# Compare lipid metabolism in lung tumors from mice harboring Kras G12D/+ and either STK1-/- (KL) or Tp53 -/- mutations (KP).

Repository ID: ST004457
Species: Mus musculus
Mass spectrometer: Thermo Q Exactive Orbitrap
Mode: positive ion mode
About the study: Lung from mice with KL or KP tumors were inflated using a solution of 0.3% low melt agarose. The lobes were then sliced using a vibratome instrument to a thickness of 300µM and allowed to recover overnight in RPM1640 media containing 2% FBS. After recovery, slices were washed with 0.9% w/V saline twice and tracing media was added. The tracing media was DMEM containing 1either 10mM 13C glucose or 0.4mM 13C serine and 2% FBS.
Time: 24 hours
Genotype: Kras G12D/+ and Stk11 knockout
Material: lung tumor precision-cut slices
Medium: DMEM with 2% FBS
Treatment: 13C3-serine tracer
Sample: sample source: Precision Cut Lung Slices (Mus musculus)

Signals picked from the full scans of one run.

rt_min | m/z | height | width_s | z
7.72 | 355.252 | 1.0e6 | 7 | 1
7.72 | 376.318 | 6.5e5 | 6 | -
7.72 | 261.088 | 6.0e5 | 6 | -
7.72 | 536.335 | 2.9e6 | 6 | 1
7.72 | 634.406 | 1.9e6 | 5 | 1
7.72 | 604.361 | 9.6e5 | 6 | 1
7.72 | 429.318 | 7.2e5 | 5 | 1
7.72 | 427.245 | 6.7e5 | 6 | 1
7.72 | 618.376 | 6.5e5 | 12 | 1
7.72 | 670.407 | 6.0e5 | 6 | 1
7.74 | 580.397 | 3.2e6 | 6 | 1
7.75 | 317.247 | 3.9e6 | 5 | 1
7.75 | 594.353 | 2.0e6 | 4 | 1
7.75 | 357.240 | 1.8e6 | 5 | 1
7.75 | 658.407 | 9.6e5 | 8 | -
7.75 | 285.221 | 7.8e5 | 5 | 1
7.75 | 405.263 | 7.3e5 | 8 | 1
7.76 | 572.371 | 5.1e6 | 5 | 1
7.76 | 385.292 | 4.2e6 | 4 | 1
7.76 | 301.211 | 2.2e6 | 9 | 1
7.76 | 439.314 | 1.7e6 | 4 | -
7.76 | 269.247 | 1.2e6 | 5 | 1
7.76 | 648.424 | 1.1e6 | 9 | 1
7.77 | 363.310 | 2.2e6 | 5 | 1
7.77 | 545.361 | 7.5e5 | 7 | 1
7.79 | 378.298 | 7.5e5 | 5 | 1
7.79 | 628.499 | 6.3e5 | 5 | 1
7.79 | 401.341 | 6.0e5 | 5 | 1
7.79 | 682.405 | 3.1e6 | 5 | 1
7.79 | 664.418 | 9.2e5 | 11 | -
7.80 | 356.316 | 2.1e6 | 5 | 1
7.80 | 335.294 | 8.6e5 | 10 | 1
7.81 | 537.369 | 6.2e6 | 6 | 1
7.81 | 454.278 | 2.3e6 | 9 | 1
7.81 | 389.268 | 1.5e6 | 5 | 1
7.81 | 491.344 | 9.3e5 | 10 | 1
7.82 | 532.338 | 1.9e6 | 5 | 1
7.82 | 538.351 | 5.9e5 | 6 | 1
7.84 | 514.381 | 1.2e6 | 6 | -
7.84 | 554.347 | 6.3e5 | 4 | 1
7.85 | 556.397 | 1.6e6 | 6 | 1
7.85 | 748.476 | 1.6e6 | 7 | 1
7.85 | 532.366 | 1.3e6 | 5 | 1
7.85 | 514.356 | 1.1e6 | 5 | 1
7.85 | 578.380 | 6.5e5 | 6 | -
7.86 | 530.324 | 5.8e6 | 5 | 1
7.86 | 552.306 | 7.3e5 | 4 | 1
7.86 | 327.232 | 5.3e6 | 5 | 1
7.86 | 349.214 | 8.2e5 | 5 | 1
7.87 | 584.473 | 6.9e5 | 6 | 1
7.88 | 280.263 | 6.5e5 | 5 | 1
7.89 | 417.332 | 3.2e6 | 6 | 1
7.89 | 548.371 | 2.9e6 | 5 | 1
7.89 | 730.465 | 9.5e5 | 8 | 1
7.89 | 518.405 | 5.9e5 | 6 | 1
7.90 | 608.429 | 6.9e5 | 8 | 1
7.90 | 600.366 | 5.9e5 | 7 | 1
7.91 | 341.247 | 2.5e6 | 5 | 1
7.91 | 495.322 | 8.3e5 | 7 | -
7.91 | 618.376 | 8.1e5 | 6 | 1
7.92 | 460.280 | 6.3e6 | 8 | 1
7.92 | 462.295 | 9.4e5 | 7 | 1
7.92 | 468.308 | 8.1e5 | 6 | 1
7.93 | 263.237 | 1.2e6 | 6 | 1
7.93 | 564.367 | 5.8e5 | 17 | -
7.93 | 355.284 | 2.1e6 | 6 | 1
7.93 | 337.274 | 1.3e6 | 6 | 1
7.93 | 652.419 | 1.1e6 | 7 | 1
7.93 | 606.413 | 6.6e5 | 11 | 1
7.93 | 564.330 | 5.9e5 | 9 | 1
7.94 | 377.266 | 1.3e6 | 6 | 1
7.95 | 379.284 | 2.7e6 | 5 | 1
7.95 | 305.247 | 7.3e5 | 7 | 1
7.96 | 401.266 | 1.2e6 | 5 | 1
7.96 | 718.465 | 6.9e5 | 9 | 1
7.97 | 662.439 | 1.8e6 | 7 | 1
7.98 | 540.447 | 6.7e5 | 6 | 1
7.98 | 413.385 | 5.9e5 | 4 | 1
7.98 | 694.406 | 5.8e5 | 11 | 1
7.99 | 338.342 | 4.8e6 | 6 | 1
7.99 | 378.334 | 1.8e6 | 5 | 1
7.99 | 356.352 | 6.6e5 | 6 | 1
8.00 | 369.351 | 2.9e6 | 31 | 1
8.00 | 376.319 | 2.8e6 | 3 | 1
8.00 | 327.227 | 2.0e6 | 3 | 1
8.00 | 506.361 | 1.3e6 | 6 | 1
8.02 | 678.434 | 1.4e6 | 8 | 1
8.02 | 578.346 | 9.9e5 | 8 | 1
8.02 | 630.413 | 6.6e5 | 11 | 1
8.03 | 530.358 | 6.5e5 | 5 | 1
8.04 | 664.419 | 1.2e6 | 7 | 1
8.06 | 508.377 | 2.8e6 | 7 | 1
8.06 | 746.461 | 5.7e5 | 7 | 1
8.07 | 876.523 | 8.1e5 | 10 | -
8.07 | 546.353 | 6.2e6 | 6 | 1
8.07 | 672.423 | 3.1e6 | 12 | 1
8.09 | 632.429 | 8.6e5 | 6 | 1
8.10 | 669.331 | 9.9e5 | 5 | 1
8.10 | 994.593 | 7.2e5 | 5 | 1
8.10 | 1016.575 | 6.8e5 | 4 | 1
8.10 | 1037.565 | 6.1e5 | 4 | 1
8.11 | 697.361 | 4.6e6 | 5 | 1
8.11 | 972.481 | 1.0e6 | 4 | 2
8.11 | 1013.564 | 9.5e5 | 4 | 1
8.12 | 696.353 | 4.1e6 | 6 | -
8.12 | 1290.631 | 2.7e6 | 4 | 1
8.12 | 1295.586 | 1.5e6 | 4 | 1
8.12 | 675.261 | 1.2e6 | 6 | 1
8.12 | 947.553 | 9.9e5 | 5 | 1
8.12 | 581.243 | 8.4e5 | 5 | 1
8.12 | 656.808 | 8.3e5 | 4 | 2
8.12 | 674.439 | 8.1e5 | 7 | 1
8.12 | 1273.603 | 7.9e5 | 4 | 1
8.12 | 974.959 | 7.3e5 | 4 | 2
8.12 | 686.358 | 7.2e5 | 5 | 1
8.13 | 588.366 | 1.6e6 | 6 | 1
8.14 | 710.460 | 1.8e6 | 6 | 1
8.14 | 878.539 | 7.6e5 | 19 | 1
8.14 | 684.397 | 6.8e5 | 16 | -
8.14 | 602.382 | 6.7e5 | 5 | 1
8.14 | 668.347 | 5.7e5 | 6 | -
8.15 | 708.421 | 1.1e6 | 6 | 1
8.15 | 884.528 | 7.4e5 | 32 | 1
8.15 | 669.486 | 7.2e5 | 9 | -
8.15 | 796.513 | 5.9e5 | 5 | 1
8.16 | 678.471 | 1.4e6 | 8 | 1
8.16 | 844.534 | 1.1e6 | 30 | 1
8.17 | 608.393 | 4.8e6 | 6 | 1
8.17 | 595.505 | 7.7e5 | 6 | 1
8.18 | 676.417 | 1.5e6 | 6 | 1
8.18 | 716.450 | 1.1e6 | 11 | 1
8.18 | 696.445 | 9.4e5 | 5 | 1
8.18 | 504.307 | 8.6e5 | 5 | 1
8.18 | 662.401 | 8.4e5 | 6 | 1
8.18 | 666.434 | 7.0e5 | 6 | -
8.19 | 732.480 | 6.4e5 | 8 | 1
8.20 | 644.429 | 8.9e5 | 6 | 1
8.20 | 570.356 | 7.3e5 | 7 | 1
8.21 | 756.481 | 8.7e5 | 8 | 1
8.21 | 690.435 | 7.1e5 | 7 | 1
8.23 | 676.455 | 1.3e6 | 8 | 1
8.24 | 566.346 | 1.1e6 | 7 | 1
8.24 | 618.377 | 7.8e5 | 7 | 1
8.26 | 692.450 | 6.8e5 | 14 | -
8.27 | 580.361 | 2.3e6 | 5 | 1
8.27 | 688.455 | 1.4e6 | 9 | 1
8.27 | 860.529 | 1.2e6 | 39 | 1
8.29 | 862.544 | 1.6e6 | 13 | 1
8.30 | 562.327 | 2.2e6 | 6 | 1
8.30 | 1069.716 | 1.2e6 | 4 | 1
8.30 | 646.444 | 1.1e6 | 6 | 1
8.30 | 583.419 | 6.1e5 | 6 | 1
8.30 | 718.465 | 6.1e5 | 7 | 1
8.30 | 628.356 | 5.8e5 | 6 | 1
8.31 | 729.648 | 4.2e6 | 5 | 1
8.31 | 707.666 | 1.4e6 | 5 | 1
8.33 | 602.381 | 1.8e6 | 6 | 1
8.33 | 736.476 | 7.0e5 | 7 | 1
8.33 | 806.554 | 6.7e5 | 10 | 1
8.34 | 828.538 | 4.5e6 | 7 | 1
8.34 | 708.421 | 1.1e6 | 6 | 1
8.34 | 733.606 | 6.6e5 | 5 | 1
8.35 | 648.424 | 6.2e5 | 6 | 1
8.36 | 761.496 | 1.1e6 | 10 | 1
8.37 | 698.439 | 6.8e5 | 6 | 1
8.38 | 650.403 | 1.0e6 | 9 | -
8.40 | 504.306 | 3.2e6 | 6 | 1
8.40 | 963.642 | 3.0e6 | 4 | 1
8.40 | 985.624 | 9.0e5 | 5 | 1
8.41 | 846.550 | 2.1e6 | 17 | 1
8.41 | 611.500 | 1.4e6 | 5 | 1
8.41 | 633.482 | 6.3e5 | 5 | 1
8.41 | 680.450 | 5.8e6 | 5 | 1
8.41 | 722.437 | 1.5e6 | 5 | 1
8.41 | 702.432 | 8.0e5 | 5 | 1
8.43 | 523.325 | 2.8e6 | 6 | 1
8.46 | 683.544 | 1.8e6 | 5 | 1
8.47 | 664.419 | 1.7e6 | 9 | 1
8.48 | 762.529 | 8.2e5 | 20 | 1
8.48 | 660.425 | 5.9e5 | 6 | -
8.49 | 550.388 | 2.0e6 | 6 | 1
8.52 | 774.493 | 8.8e5 | 6 | 1
8.52 | 716.532 | 8.4e5 | 6 | 1
8.52 | 658.409 | 6.0e5 | 7 | 1
8.53 | 721.487 | 8.5e5 | 6 | 1
8.53 | 688.456 | 7.6e5 | 6 | 1
8.55 | 622.372 | 6.2e5 | 8 | -
8.56 | 543.419 | 2.2e6 | 6 | 1
8.56 | 605.478 | 8.0e5 | 10 | -
8.57 | 600.403 | 1.1e6 | 6 | 1
8.59 | 678.471 | 1.7e6 | 14 | 1
8.61 | 685.482 | 7.1e5 | 5 | 1
8.65 | 777.492 | 2.0e6 | 10 | 1
8.65 | 674.440 | 1.4e6 | 14 | 1
8.65 | 704.450 | 6.2e5 | 6 | 1
8.66 | 799.474 | 8.3e5 | 10 | 1
8.66 | 802.524 | 6.6e5 | 8 | 1
8.67 | 558.356 | 5.7e5 | 5 | 1
8.68 | 854.555 | 2.6e6 | 10 | 1
8.68 | 628.398 | 6.8e5 | 6 | -
8.69 | 712.455 | 3.0e6 | 7 | 1
8.71 | 760.513 | 1.9e6 | 13 | 1
8.71 | 788.544 | 9.7e5 | 20 | -
8.71 | 734.437 | 8.3e5 | 6 | 1
8.72 | 782.495 | 7.9e5 | 5 | 1
8.73 | 710.437 | 1.5e6 | 4 | 1
8.73 | 868.533 | 9.2e5 | 12 | 1
8.73 | 876.538 | 7.5e5 | 8 | 1
8.74 | 688.455 | 2.9e6 | 5 | 1
8.74 | 673.590 | 2.2e6 | 15 | 1
8.74 | 826.523 | 9.2e5 | 44 | 1
8.74 | 832.567 | 6.9e5 | 15 | 1
8.75 | 748.453 | 1.1e6 | 5 | 1
8.75 | 812.509 | 6.2e5 | 14 | 1
8.75 | 630.414 | 5.9e5 | 6 | 1
8.76 | 830.554 | 6.1e6 | 7 | 1
8.76 | 726.471 | 3.5e6 | 6 | 1
8.76 | 530.359 | 6.1e5 | 6 | 1
8.78 | 565.400 | 2.6e6 | 6 | 1
8.78 | 508.377 | 2.2e6 | 6 | 1
8.79 | 538.387 | 1.4e6 | 5 | 1
8.80 | 870.550 | 1.5e6 | 20 | 1
8.80 | 508.413 | 1.3e6 | 5 | 1
8.81 | 852.538 | 4.9e6 | 11 | 1
8.81 | 874.521 | 7.0e5 | 13 | 1
8.82 | 510.392 | 2.1e6 | 6 | 1
8.82 | 714.471 | 6.8e5 | 7 | 1
8.82 | 786.492 | 6.8e5 | 28 | 1
8.83 | 646.408 | 9.9e5 | 6 | 1
8.84 | 672.460 | 6.3e5 | 6 | 1
8.84 | 788.509 | 6.1e5 | 18 | -
8.86 | 699.497 | 1.6e6 | 5 | 1
8.87 | 794.534 | 9.2e5 | 9 | -
8.88 | 501.371 | 1.3e6 | 6 | 1
8.89 | 850.521 | 1.8e6 | 6 | 1
8.89 | 728.487 | 8.1e5 | 5 | 1
8.89 | 686.476 | 7.0e5 | 5 | 1
8.90 | 786.528 | 1.3e6 | 17 | 1
8.90 | 610.387 | 9.0e5 | 6 | 1
8.94 | 642.412 | 8.8e5 | 6 | 1
8.96 | 611.499 | 8.2e5 | 5 | 1
8.97 | 629.509 | 3.3e6 | 5 | 1
8.97 | 595.504 | 8.1e5 | 6 | 1
8.97 | 587.475 | 7.8e5 | 5 | 1
8.99 | 804.538 | 9.5e5 | 7 | 1
9.02 | 806.555 | 7.9e5 | 18 | -
9.04 | 714.471 | 7.6e5 | 6 | 1
9.08 | 673.590 | 8.5e5 | 5 | 1
9.09 | 720.482 | 6.5e5 | 5 | 1
9.10 | 760.513 | 1.6e6 | 7 | 1
9.14 | 655.585 | 5.7e6 | 5 | 1
9.15 | 573.487 | 6.0e5 | 15 | 1
9.20 | 761.497 | 2.1e6 | 5 | 1
9.23 | 714.470 | 1.4e6 | 6 | 1
9.25 | 552.402 | 1.3e6 | 5 | 1
9.26 | 770.497 | 1.3e6 | 24 | -
9.27 | 654.412 | 7.4e5 | 5 | 1
9.27 | 601.491 | 7.4e5 | 6 | 1
9.28 | 635.497 | 1.1e6 | 5 | 1
9.28 | 595.504 | 7.4e5 | 6 | 1
9.29 | 809.496 | 6.7e5 | 6 | 1
9.30 | 752.486 | 3.3e6 | 6 | 1
9.30 | 728.486 | 1.4e6 | 5 | 1
9.30 | 806.554 | 1.1e6 | 8 | 1
9.33 | 746.497 | 7.5e5 | 5 | -
9.33 | 785.497 | 7.3e5 | 5 | -
9.35 | 812.543 | 3.5e6 | 28 | -
9.37 | 761.497 | 2.1e6 | 6 | 1
9.37 | 766.502 | 2.0e6 | 5 | 1
9.39 | 578.419 | 7.1e5 | 5 | 1
9.41 | 830.555 | 3.5e6 | 17 | 1
9.42 | 774.529 | 7.9e5 | 10 | 1
9.44 | 695.630 | 8.1e5 | 5 | 1
9.44 | 619.614 | 4.6e6 | 4 | 1
9.48 | 794.496 | 6.6e5 | 42 | 1
9.51 | 595.505 | 2.0e6 | 5 | 1
9.51 | 635.497 | 1.1e6 | 5 | 1
9.53 | 508.436 | 8.0e5 | 6 | 1
9.54 | 796.513 | 7.8e5 | 56 | -
9.55 | 858.586 | 9.1e5 | 9 | 1
9.59 | 557.209 | 4.5e6 | 5 | 1
9.60 | 828.539 | 6.2e6 | 6 | 1
9.60 | 814.525 | 6.6e5 | 27 | 1
9.61 | 850.521 | 7.0e5 | 8 | 1
9.62 | 772.513 | 8.8e5 | 38 | -
9.62 | 880.570 | 6.3e5 | 16 | 1
9.63 | 810.526 | 5.4e6 | 12 | 1
9.64 | 838.560 | 3.5e6 | 28 | 1
9.64 | 742.502 | 9.9e5 | 6 | 1
9.65 | 836.543 | 2.7e6 | 16 | 1
9.68 | 823.658 | 4.8e6 | 4 | 1
9.68 | 1073.924 | 2.5e6 | 5 | 1
9.68 | 744.518 | 2.0e6 | 12 | 1
9.68 | 604.434 | 9.6e5 | 6 | 1
9.70 | 622.445 | 8.1e5 | 6 | 1
9.74 | 671.645 | 1.4e6 | 4 | 1
9.76 | 538.423 | 5.8e5 | 6 | 1
9.77 | 812.544 | 4.6e6 | 6 | 1
9.77 | 856.570 | 3.1e6 | 10 | 1
9.77 | 834.527 | 7.5e5 | 30 | 1
9.78 | 720.518 | 7.3e5 | 6 | 1
9.81 | 750.565 | 1.2e6 | 10 | -
9.81 | 826.617 | 6.5e5 | 4 | 1
9.82 | 803.544 | 4.1e6 | 4 | 1
9.82 | 790.558 | 6.4e5 | 3 | -
9.83 | 606.476 | 1.8e6 | 5 | 1
9.83 | 798.587 | 9.6e5 | 4 | 1
9.84 | 852.539 | 3.3e6 | 7 | 1
9.85 | 770.533 | 1.8e6 | 20 | 1
9.85 | 901.544 | 8.2e5 | 6 | 1
9.92 | 673.589 | 3.2e6 | 47 | 1
9.95 | 768.516 | 1.3e6 | 7 | 1
9.95 | 785.496 | 7.1e5 | 5 | 1
9.97 | 794.533 | 2.0e6 | 6 | 1
9.97 | 597.520 | 6.2e5 | 5 | 1
9.99 | 798.529 | 6.5e5 | 42 | 1
9.99 | 840.575 | 1.1e6 | 44 | 1
10.01 | 606.449 | 6.5e5 | 6 | 1
10.02 | 818.591 | 1.8e6 | 17 | 1
10.05 | 827.708 | 6.5e5 | 4 | 1
10.05 | 781.521 | 5.9e5 | 9 | -
10.06 | 858.528 | 7.1e5 | 6 | 1
10.07 | 823.491 | 7.6e5 | 6 | 1
10.08 | 756.553 | 1.4e6 | 16 | 1
10.09 | 754.502 | 8.2e5 | 10 | -
10.10 | 775.567 | 4.2e6 | 15 | 1
10.10 | 657.235 | 2.2e6 | 5 | 1
10.10 | 722.533 | 1.8e6 | 5 | 1
10.10 | 862.625 | 1.2e6 | 5 | 1
10.10 | 762.564 | 9.1e5 | 5 | 1
10.11 | 510.452 | 2.1e6 | 7 | 1
10.11 | 790.559 | 1.2e6 | 23 | -
10.11 | 1540.835 | 6.5e5 | 6 | 1
10.12 | 905.757 | 1.1e6 | 44 | -
10.13 | 521.456 | 2.8e6 | 6 | 1
10.13 | 580.434 | 2.2e6 | 6 | 1
10.13 | 710.496 | 7.2e5 | 6 | 1
10.13 | 715.452 | 7.1e5 | 6 | 1
10.13 | 693.470 | 5.8e5 | 8 | 1
10.15 | 668.634 | 4.0e6 | 47 | 1
10.17 | 694.501 | 2.3e6 | 6 | 1
10.18 | 623.645 | 3.0e6 | 4 | 1
10.19 | 962.926 | 9.7e5 | 5 | 1
10.19 | 906.760 | 7.7e5 | 43 | 1
10.19 | 932.767 | 7.4e5 | 46 | 1
10.20 | 794.530 | 2.6e6 | 7 | 1
10.20 | 800.578 | 1.2e6 | 11 | -
10.20 | 844.546 | 6.8e5 | 6 | 1
10.20 | 793.501 | 6.2e5 | 11 | -
10.21 | 571.471 | 1.2e6 | 5 | 1
10.21 | 775.490 | 9.9e5 | 6 | 1
10.21 | 752.507 | 6.9e5 | 5 | 1
10.22 | 606.449 | 4.5e6 | 5 | 1
10.22 | 950.817 | 1.7e6 | 35 | -
10.22 | 737.640 | 8.0e5 | 7 | 1
10.22 | 929.757 | 7.1e5 | 47 | 1
10.23 | 927.811 | 6.3e6 | 27 | 1
10.23 | 816.574 | 5.9e6 | 5 | 1
10.23 | 924.801 | 5.8e6 | 28 | 1
10.23 | 877.796 | 1.3e6 | 48 | 1
10.23 | 930.791 | 8.0e5 | 39 | 1
10.23 | 974.817 | 6.7e5 | 37 | 1
10.24 | 903.811 | 6.6e6 | 27 | -
10.24 | 814.559 | 6.0e6 | 10 | 1
10.24 | 545.456 | 1.7e6 | 5 | 1
10.24 | 734.497 | 6.3e5 | 5 | 1
10.24 | 954.831 | 5.8e5 | 34 | -
10.25 | 890.501 | 1.8e6 | 4 | -
10.26 | 649.660 | 2.1e6 | 3 | 1
10.26 | 722.532 | 1.5e6 | 5 | 1
10.26 | 1153.720 | 7.3e5 | 5 | 1
10.26 | 842.530 | 6.5e5 | 4 | -
10.28 | 780.552 | 1.6e6 | 6 | 1
10.28 | 759.621 | 8.1e5 | 8 | 1
10.28 | 564.401 | 6.3e5 | 5 | 1
10.29 | 595.470 | 7.1e5 | 5 | 1
10.30 | 841.641 | 2.2e6 | 5 | 1
10.31 | 856.569 | 1.2e6 | 7 | 1
10.33 | 741.467 | 1.1e6 | 7 | 1
10.33 | 742.501 | 8.3e5 | 7 | 1
10.33 | 736.512 | 2.6e6 | 7 | 1
10.33 | 719.485 | 1.9e6 | 7 | 1
10.34 | 867.516 | 6.3e6 | 5 | 1
10.34 | 831.495 | 5.0e6 | 5 | 1
10.34 | 889.498 | 3.7e6 | 6 | -
10.34 | 760.513 | 6.7e5 | 6 | 1
10.35 | 536.467 | 2.0e6 | 6 | 1
10.35 | 779.504 | 5.7e5 | 6 | -
10.36 | 758.533 | 6.6e5 | 8 | 1
10.36 | 818.531 | 6.2e5 | 6 | -
10.37 | 860.543 | 5.8e6 | 6 | 1
10.37 | 800.577 | 1.1e6 | 15 | -
10.38 | 843.517 | 3.1e6 | 6 | 1
10.38 | 807.495 | 2.3e6 | 5 | 1
10.38 | 752.507 | 1.4e6 | 6 | -
10.38 | 850.542 | 6.4e5 | 15 | 1
10.39 | 819.517 | 5.3e6 | 5 | 1
10.39 | 750.564 | 2.9e6 | 5 | 1
10.39 | 865.499 | 1.6e6 | 6 | 1
10.39 | 830.554 | 8.6e5 | 7 | 1
